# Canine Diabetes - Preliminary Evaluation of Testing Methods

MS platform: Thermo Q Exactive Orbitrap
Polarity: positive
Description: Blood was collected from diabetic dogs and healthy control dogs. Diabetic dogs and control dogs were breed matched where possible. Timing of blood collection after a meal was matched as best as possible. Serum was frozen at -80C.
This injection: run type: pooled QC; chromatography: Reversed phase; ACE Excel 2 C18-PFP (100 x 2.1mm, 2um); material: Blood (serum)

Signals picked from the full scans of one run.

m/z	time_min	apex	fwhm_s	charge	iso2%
161.0817	0.06	7.7e5	1	-	-
153.0887	0.06	2.4e5	1	-	-
143.0672	0.06	1.7e5	1	-	-
127.0723	0.06	7.4e5	1	-	-
129.0404	0.06	4.7e5	1	-	-
127.0612	0.06	3.5e5	1	-	-
126.0771	0.06	3.3e5	1	-	-
140.0566	0.06	2.2e5	1	-	-
119.5169	0.06	1.9e5	1	-	-
137.0566	0.06	1.9e5	1	-	-
155.9737	0.06	1.5e5	2	-	-
103.0864	0.06	7.0e5	1	-	-
836.6133	0.06	6.1e5	1	1	-
108.0684	0.06	5.2e5	1	-	-
87.0917	0.06	4.1e5	1	-	-
91.0055	0.06	3.4e5	1	-	-
140.0817	0.06	3.4e5	1	-	-
165.1132	0.06	2.9e5	1	-	-
730.5372	0.06	2.6e5	1	-	-
794.6052	0.06	2.6e5	1	-	-
405.7418	0.06	2.5e5	1	-	-
832.5815	0.06	2.4e5	1	-	-
241.8832	0.06	2.3e5	1	-	-
772.5829	0.06	2.3e5	1	-	-
165.9826	0.06	2.0e5	1	-	-
444.7622	0.06	2.0e5	1	-	-
142.9909	0.06	1.9e5	1	-	-
115.0501	0.06	1.7e5	1	-	-
84.0556	0.06	1.7e5	1	-	-
126.0660	0.06	1.5e5	1	-	-
143.0812	0.06	1.4e5	1	-	-
103.0613	0.06	1.3e5	1	-	-
337.1670	0.06	1.3e5	1	-	-
768.5874	0.06	1.2e5	1	-	-
107.0187	0.06	1.1e5	1	-	-
242.2833	0.06	6.0e5	1	-	-
430.7472	0.06	5.8e5	1	2	-
77.5001	0.06	5.6e5	1	-	-
120.0147	0.06	5.3e5	1	-	-
834.5988	0.06	5.1e5	1	1	-
86.0964	0.06	4.6e5	2	-	-
756.5529	0.06	4.1e5	1	-	-
166.0971	0.06	4.1e5	1	-	-
87.0554	0.06	4.0e5	1	-	-
91.0079	0.06	4.0e5	1	-	-
417.2411	0.06	3.7e5	1	-	-
97.0760	0.06	3.6e5	1	-	-
369.3504	0.06	3.5e5	1	-	-
432.2651	0.06	3.5e5	1	-	-
133.5298	0.06	3.3e5	1	-	-
254.9147	0.06	3.1e5	1	-	-
478.3293	0.06	2.9e5	1	-	-
125.0707	0.06	2.8e5	1	-	-
108.5178	0.06	2.8e5	1	-	-
70.9911	0.06	2.6e5	1	-	-
115.0862	0.06	2.5e5	1	-	-
133.0326	0.06	2.4e5	1	-	-
445.7697	0.06	2.4e5	1	-	-
125.0818	0.06	2.3e5	1	-	-
88.1120	0.06	2.0e5	1	-	-
171.1488	0.06	2.0e5	34	-	-
392.7314	0.06	1.8e5	1	-	-
79.9965	0.06	1.8e5	1	-	-
280.9148	0.06	1.4e5	1	-	-
281.9130	0.06	1.2e5	1	-	-
121.0151	0.06	1.1e5	1	-	-
100.0138	0.07	7.2e5	1	-	-
132.0354	0.07	7.1e5	1	-	-
101.5086	0.07	7.1e5	1	-	-
104.1069	0.07	6.9e5	12	-	-
140.9955	0.07	6.0e5	1	-	-
113.5181	0.07	5.7e5	1	-	-
105.0421	0.07	5.4e5	1	-	-
92.5032	0.07	4.9e5	1	-	-
118.0278	0.07	4.9e5	1	-	-
78.9987	0.07	4.5e5	1	-	-
228.0068	0.07	3.9e5	1	-	-
205.0167	0.07	3.6e5	1	-	-
185.9822	0.07	2.9e5	1	-	-
122.0963	0.07	2.7e5	1	-	-
145.9540	0.07	2.4e5	1	-	-
116.5292	0.07	2.2e5	1	-	-
190.9779	0.07	1.8e5	1	-	-
209.9457	0.07	1.8e5	1	-	-
223.0138	0.07	1.3e5	1	-	-
112.9665	0.07	7.6e5	1	-	-
82.0222	0.07	7.5e5	1	-	-
154.4855	0.07	7.4e5	1	-	-
130.5331	0.07	7.3e5	1	-	-
300.9196	0.07	6.2e5	1	-	-
152.9947	0.07	6.1e5	1	-	-
107.5172	0.07	6.1e5	1	-	-
153.9929	0.07	5.8e5	1	-	-
137.9872	0.07	5.6e5	2	-	-
327.9174	0.07	5.2e5	1	-	-
163.9906	0.07	5.1e5	1	-	-
197.0004	0.07	4.3e5	1	-	-
234.9558	0.07	4.2e5	1	-	-
119.5227	0.07	4.1e5	1	-	-
77.0010	0.07	4.0e5	1	-	-
271.9155	0.07	4.0e5	1	-	-
87.0041	0.07	3.9e5	1	-	-
105.5197	0.07	3.9e5	1	-	-
174.9985	0.07	3.8e5	1	-	-
196.0167	0.07	3.6e5	1	-	-
201.9905	0.07	3.2e5	1	-	-
163.4905	0.07	3.1e5	1	-	-
90.9766	0.07	2.8e5	10	-	-
312.9421	0.07	2.7e5	1	-	-
286.8911	0.07	2.7e5	1	-	-
138.4949	0.07	2.6e5	1	-	-
96.9604	0.07	2.6e5	1	-	-
96.5145	0.07	2.6e5	1	-	-
161.0021	0.07	2.5e5	1	-	-
259.8932	0.07	2.2e5	1	-	-
140.4881	0.07	2.0e5	1	-	-
72.9369	0.07	1.8e5	1	-	-
126.0910	0.07	1.8e5	1	-	-
152.4775	0.07	1.7e5	1	-	-
128.1068	0.07	1.7e5	1	-	-
108.0153	0.07	1.5e5	1	-	-
195.9931	0.07	6.9e5	1	-	-
116.5240	0.07	5.9e5	1	1	24
167.9982	0.07	3.8e5	1	-	-
119.0135	0.07	3.4e5	1	-	-
149.9877	0.07	3.1e5	1	-	-
79.0177	0.07	3.1e5	1	-	-
125.5294	0.07	2.7e5	1	-	-
223.9877	0.07	2.7e5	3	-	-
139.0177	0.07	2.5e5	4	-	-
164.9940	0.07	1.8e5	3	-	-
108.0229	0.07	1.7e5	1	-	-
94.0055	0.07	1.7e5	1	-	-
114.5164	0.07	1.1e5	1	-	-
156.1017	0.07	1.0e5	9	-	-
170.4689	0.07	1.0e5	1	-	-
126.9719	0.08	2.4e5	2	-	-
156.9657	0.08	1.6e5	7	-	-
72.0808	0.08	1.1e5	6	-	-
130.5089	0.08	1.2e5	2	-	-
226.9511	0.08	1.2e5	7	-	-
218.9836	0.09	1.1e5	5	-	-
211.0020	0.09	9.9e4	10	-	-
75.0553	0.09	1.4e5	7	-	-
104.0705	0.10	1.0e5	20	-	-
172.9768	0.10	1.9e5	11	-	-
90.5069	0.11	2.0e5	2	-	-
84.0444	0.11	1.5e5	26	-	-
80.0495	0.12	1.2e5	14	-	-
98.0601	0.12	9.5e4	29	-	-
108.0444	0.13	1.6e5	17	-	-
163.0454	0.14	1.8e5	15	-	-
130.0940	0.14	1.2e5	17	-	-
185.0229	0.14	6.6e5	15	-	-
176.9716	0.14	4.1e5	30	-	-
161.0498	0.14	1.4e5	12	-	-
108.0211	0.14	1.2e5	21	-	-
83.0492	0.15	1.5e5	23	-	-
97.0396	0.15	1.1e5	26	-	-
127.1116	0.15	3.7e5	26	-	-
113.0345	0.15	1.4e5	34	-	-
116.0785	0.16	2.3e5	14	-	-
113.0596	0.16	7.4e5	32	-	-
94.0054	0.16	5.6e5	17	-	-
186.9559	0.16	3.0e5	33	-	-
97.0648	0.16	2.7e5	19	-	-
122.0600	0.16	1.1e5	31	-	-
71.0492	0.16	1.2e5	15	-	-
141.1272	0.17	1.7e5	24	-	-
111.0804	0.17	5.4e5	23	-	-
99.0804	0.17	3.7e5	17	-	-
123.1167	0.17	1.3e5	26	-	-
126.0549	0.17	1.1e5	31	-	-
113.0960	0.18	4.0e5	22	1	-
85.0648	0.18	4.0e5	16	1	-
85.0284	0.18	3.2e5	33	-	-
96.0025	0.18	2.0e5	17	-	-
81.0699	0.18	1.6e5	20	-	-
185.1532	0.18	1.4e5	31	-	-
169.1220	0.18	1.1e5	31	-	-
86.0600	0.18	2.3e5	32	-	-
155.1427	0.18	9.8e4	23	-	-
107.0490	0.19	1.1e5	21	-	-
111.0551	0.19	1.0e5	32	-	-
200.9952	0.19	6.5e5	30	-	-
125.0960	0.19	5.1e5	29	1	-
112.0392	0.19	1.6e5	25	-	-
83.0855	0.19	1.2e5	21	-	-
109.1011	0.20	2.7e5	27	-	-
100.0756	0.20	1.9e5	31	-	-
153.1271	0.20	1.4e5	32	-	-
95.0855	0.20	1.6e5	25	-	-
157.1221	0.20	4.8e5	29	-	-
88.0393	0.20	2.8e5	24	-	-
131.0701	0.20	1.8e5	32	-	-
127.0752	0.21	5.5e5	32	-	-
114.0549	0.21	4.2e5	32	-	-
117.0545	0.21	3.4e5	31	1	-
139.1116	0.21	2.7e5	28	-	-
139.0752	0.21	2.5e5	32	-	-
155.1064	0.22	2.1e5	31	-	-
113.5286	0.22	9.9e4	20	-	-
143.0701	0.22	2.8e5	32	-	-
130.0497	0.22	1.3e5	31	-	-
145.0856	0.22	9.7e4	27	-	-
142.9615	0.23	1.2e5	3	-	-
141.0908	0.23	4.1e5	31	1	-
171.1376	0.23	2.6e5	32	-	-
157.0857	0.23	2.2e5	31	-	-
102.0549	0.24	3.2e5	32	-	-
117.0909	0.24	9.7e4	26	-	-
88.0757	0.24	4.8e5	35	-	-
102.0206	0.24	1.4e5	20	-	-
118.0498	0.24	1.2e5	31	-	-
99.0441	0.25	4.5e5	33	-	-
100.0392	0.25	2.7e5	33	-	-
89.0598	0.25	1.1e5	18	-	-
104.0341	0.26	1.4e5	33	-	-
171.1012	0.26	1.3e5	32	-	-
149.0360	0.26	1.3e5	25	-	-
125.0597	0.27	2.6e5	32	-	-
103.0753	0.27	1.0e5	20	-	-
142.9617	0.28	1.3e5	4	-	-
177.9794	0.28	3.5e5	28	-	-
115.0389	0.30	2.4e5	30	-	-
123.0803	0.30	9.7e4	32	-	-
153.0908	0.30	1.5e5	32	-	-
120.0766	0.31	1.6e5	28	-	-
142.9617	0.32	1.2e5	5	-	-
142.9614	0.40	1.3e5	2	-	-
142.9616	0.44	1.3e5	6	-	-
142.9614	0.52	1.3e5	1	-	-
106.0078	0.54	4.1e5	1	-	-
194.0419	0.55	1.1e5	2	-	-
184.9688	0.55	7.1e5	2	-	-
199.0289	0.55	2.3e5	2	-	-
116.9661	0.55	2.1e5	22	-	-
162.0338	0.55	2.1e5	2	-	-
149.0023	0.55	2.1e5	3	-	-
152.0132	0.55	2.0e5	2	-	-
121.0074	0.55	1.7e5	3	-	-
179.9898	0.55	1.6e5	3	-	-
181.0101	0.55	1.6e5	2	-	-
139.0179	0.55	1.4e5	4	-	-
212.9636	0.55	1.1e5	2	-	-
156.9740	0.55	1.0e5	2	-	-
174.9845	0.55	7.8e5	2	-	-
78.9970	0.55	6.7e5	2	-	-
172.0181	0.55	6.5e5	2	1	-
124.0185	0.55	4.9e5	2	-	-
207.9847	0.55	4.5e5	2	-	-
106.0078	0.55	4.0e5	2	-	-
179.0602	0.55	3.4e5	2	-	-
222.9602	0.55	3.0e5	2	-	-
116.9756	0.55	2.8e5	2	-	-
147.0344	0.55	2.8e5	2	-	-
171.0341	0.55	2.1e5	2	-	-
119.0395	0.55	2.0e5	2	-	-
247.9425	0.55	1.8e5	3	-	-
88.9808	0.55	1.8e5	2	-	-
149.0135	0.55	1.6e5	2	-	-
161.9971	0.55	1.5e5	2	-	-
202.9795	0.55	1.4e5	2	-	-
209.0050	0.55	1.4e5	2	-	-
139.0292	0.55	1.2e5	2	-	-
139.9820	0.56	6.3e5	31	-	-
134.0027	0.56	5.1e5	2	-	-
144.0233	0.56	3.3e5	3	-	-
225.9953	0.56	2.4e5	2	-	-
216.0109	0.56	2.0e5	2	-	-
204.0265	0.56	1.7e5	3	-	-
201.9913	0.56	1.6e5	2	-	-
250.9552	0.56	1.5e5	2	-	-
167.9768	0.56	1.1e5	26	-	-
165.0446	0.56	9.6e4	2	-	-
98.9842	0.56	2.6e5	34	-	-
231.9702	0.57	1.6e5	4	-	-
208.9543	0.57	1.3e5	4	-	-
200.9719	0.57	1.1e5	33	-	-
105.9760	0.58	5.5e5	2	-	-
97.4702	0.58	5.4e5	2	-	-
100.0290	0.58	3.3e5	3	-	-
106.5389	0.58	2.0e5	3	-	-
100.0244	0.58	1.9e5	2	-	-
132.9813	0.58	1.9e5	2	-	-
151.0044	0.58	7.6e5	1	-	-
97.0284	0.58	7.1e5	5	-	-
114.4973	0.58	6.7e5	2	-	-
179.9023	0.58	6.3e5	2	-	-
106.4755	0.58	6.3e5	2	-	-
107.9780	0.58	5.7e5	2	-	-
167.9630	0.58	5.0e5	2	-	-
79.5195	0.58	4.4e5	3	-	-
222.9290	0.58	4.3e5	2	-	-
169.0454	0.58	4.1e5	2	1	13
97.9913	0.58	3.9e5	3	-	-
132.9979	0.58	3.7e5	2	-	-
94.0450	0.58	3.6e5	2	-	-
157.9736	0.58	3.4e5	26	-	-
144.9918	0.58	3.1e5	3	-	-
221.9277	0.58	2.7e5	2	-	-
81.0142	0.58	2.7e5	2	-	-
125.4864	0.58	2.6e5	2	-	-
82.0222	0.58	2.5e5	2	-	-
97.5336	0.58	2.5e5	3	-	-
161.9689	0.58	2.4e5	27	-	-
119.4818	0.58	2.3e5	2	-	-
178.9013	0.58	2.3e5	2	-	-
104.5233	0.58	2.2e5	2	-	-
93.0153	0.58	2.2e5	3	-	-
105.4921	0.58	2.2e5	2	-	-
140.9614	0.58	2.1e5	4	-	-
128.4867	0.58	2.1e5	2	-	-
190.0021	0.58	2.0e5	3	-	-
96.4702	0.58	2.0e5	2	-	-
150.5051	0.58	2.0e5	1	-	-
88.4649	0.58	1.8e5	2	-	-
144.9470	0.58	1.7e5	2	-	-
240.9396	0.58	1.7e5	2	-	-
152.9065	0.58	1.7e5	2	-	-
105.4755	0.58	1.6e5	2	-	-
151.9076	0.58	1.6e5	2	-	-
195.9678	0.58	1.4e5	3	-	-
70.5142	0.58	1.4e5	2	-	-
73.5318	0.58	1.3e5	1	-	-
90.0196	0.58	1.3e5	5	-	-
86.9624	0.58	1.3e5	2	-	-
142.9889	0.58	1.3e5	2	-	-
177.9574	0.58	1.2e5	3	-	-
123.0400	0.58	1.2e5	2	-	-
113.5285	0.58	1.2e5	3	-	-
199.9131	0.58	1.1e5	2	-	-
154.4968	0.58	1.1e5	2	-	-
121.4732	0.58	1.1e5	2	-	-
187.9639	0.58	9.5e4	15	-	-
145.0349	0.59	7.4e5	3	-	-
137.9973	0.59	7.3e5	2	-	-
138.4966	0.59	7.3e5	2	-	-
111.0390	0.59	7.2e5	2	-	-
139.9631	0.59	7.0e5	7	-	-
108.5363	0.59	6.9e5	4	-	-
180.9012	0.59	6.9e5	2	-	-
200.9124	0.59	6.8e5	2	-	-
110.4802	0.59	6.0e5	2	-	-
99.0032	0.59	5.5e5	3	-	-
102.9893	0.59	5.5e5	2	-	-
96.9708	0.59	5.4e5	2	-	-
190.9788	0.59	5.2e5	2	-	-
86.9927	0.59	5.1e5	2	-	-
130.9936	0.59	4.7e5	2	-	-
148.5022	0.59	4.5e5	2	-	-
139.9988	0.59	4.4e5	2	-	-
153.9482	0.59	4.2e5	2	-	-
93.9840	0.59	3.9e5	2	-	-
91.0243	0.59	3.6e5	3	-	-
115.9815	0.59	3.5e5	2	-	-
156.0137	0.59	3.4e5	2	-	-
136.4947	0.59	3.3e5	2	-	-
83.5359	0.59	3.1e5	2	-	-
102.5354	0.59	3.1e5	3	-	-
169.9599	0.59	3.0e5	2	-	-
214.9169	0.59	2.8e5	2	-	-
232.9276	0.59	2.8e5	2	-	-
228.9070	0.59	2.7e5	2	-	-
163.0453	0.59	2.7e5	2	-	-
153.9078	0.59	2.6e5	2	-	-
83.0372	0.59	2.5e5	2	-	-
111.9946	0.59	2.3e5	2	-	-
194.9743	0.59	2.1e5	2	-	-
173.0297	0.59	2.1e5	2	-	-
135.9941	0.59	2.1e5	2	-	-
271.9155	0.59	2.0e5	2	-	-
233.9658	0.59	1.9e5	2	-	-
220.9283	0.59	1.9e5	2	-	-
255.9437	0.59	1.7e5	2	-	-
114.9812	0.59	1.7e5	2	-	-
173.9289	0.59	1.6e5	2	-	-
77.9571	0.59	1.6e5	2	-	-
132.9026	0.59	1.6e5	2	-	-
142.9772	0.59	1.6e5	2	-	-
145.9538	0.59	1.5e5	27	-	-
210.9500	0.59	1.3e5	2	-	-
110.4768	0.59	1.2e5	1	-	-
169.9758	0.59	1.2e5	4	-	-
82.0137	0.59	1.1e5	2	-	-
239.9375	0.59	1.0e5	2	-	-
128.9336	0.59	1.0e5	2	-	-
151.9494	0.59	7.0e5	2	-	-
185.0229	0.59	6.9e5	3	-	-
126.9979	0.59	6.6e5	3	-	-
129.9792	0.59	3.1e5	3	-	-
192.9758	0.59	3.0e5	2	-	-
88.9655	0.59	2.9e5	2	-	-
137.4964	0.59	2.6e5	2	-	-
203.0333	0.59	2.6e5	3	-	-
115.4808	0.59	2.5e5	2	-	-
91.5237	0.59	2.5e5	3	-	-
171.9586	0.59	2.1e5	2	-	-
91.5423	0.59	2.1e5	2	-	-
104.0084	0.59	1.9e5	2	-	-
